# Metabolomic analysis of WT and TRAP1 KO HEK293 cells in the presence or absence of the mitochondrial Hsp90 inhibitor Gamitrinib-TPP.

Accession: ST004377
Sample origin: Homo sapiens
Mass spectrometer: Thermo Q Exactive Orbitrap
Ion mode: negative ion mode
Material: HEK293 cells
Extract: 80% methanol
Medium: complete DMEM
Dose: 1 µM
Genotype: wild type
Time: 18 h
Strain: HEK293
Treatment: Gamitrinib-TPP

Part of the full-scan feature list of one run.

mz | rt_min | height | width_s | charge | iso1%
196.073 | 10.91 | 1.0e5 | 11 | - | -
82.954 | 10.91 | 1.0e5 | 20 | - | -
293.082 | 10.91 | 9.3e4 | 9 | - | -
170.833 | 10.91 | 8.4e4 | 25 | - | -
376.897 | 10.91 | 7.5e4 | 8 | - | -
88.012 | 10.91 | 7.3e4 | 43 | - | -
346.891 | 10.91 | 6.8e4 | 7 | - | -
229.083 | 10.91 | 6.5e4 | 9 | - | -
298.028 | 10.91 | 5.3e4 | 5 | - | -
150.887 | 10.93 | 3.4e5 | 9 | - | -
152.884 | 10.93 | 3.0e5 | 13 | - | -
210.843 | 10.93 | 1.4e5 | 8 | - | -
174.954 | 10.93 | 1.4e5 | 18 | - | -
152.937 | 10.93 | 1.1e5 | 17 | - | -
266.804 | 10.93 | 1.1e5 | 7 | - | -
378.894 | 10.93 | 7.9e4 | 9 | - | -
268.902 | 10.93 | 7.2e4 | 10 | - | -
132.043 | 10.93 | 6.8e4 | 7 | - | -
358.126 | 10.93 | 6.6e4 | 6 | - | -
178.978 | 10.93 | 5.7e4 | 44 | - | -
78.959 | 10.93 | 5.7e4 | 9 | - | -
212.840 | 10.93 | 5.6e4 | 5 | - | -
137.941 | 10.93 | 5.5e4 | 11 | - | -
215.093 | 10.93 | 5.1e4 | 19 | - | -
380.891 | 10.93 | 4.9e4 | 8 | - | -
222.935 | 10.93 | 4.4e4 | 9 | - | -
218.049 | 10.95 | 3.5e5 | 13 | - | -
140.072 | 10.95 | 3.1e5 | 14 | - | -
167.023 | 10.95 | 2.3e5 | 8 | - | -
268.801 | 10.95 | 2.2e5 | 7 | - | -
270.798 | 10.95 | 1.6e5 | 7 | - | -
299.025 | 10.95 | 1.5e5 | 11 | - | -
118.970 | 10.95 | 1.2e5 | 33 | - | -
154.881 | 10.95 | 1.2e5 | 12 | - | -
169.020 | 10.95 | 1.1e5 | 7 | - | -
322.932 | 10.95 | 1.0e5 | 11 | - | -
284.775 | 10.95 | 1.0e5 | 7 | - | -
208.846 | 10.95 | 1.0e5 | 10 | - | -
206.049 | 10.95 | 9.9e4 | 6 | - | -
211.002 | 10.95 | 9.3e4 | 12 | - | -
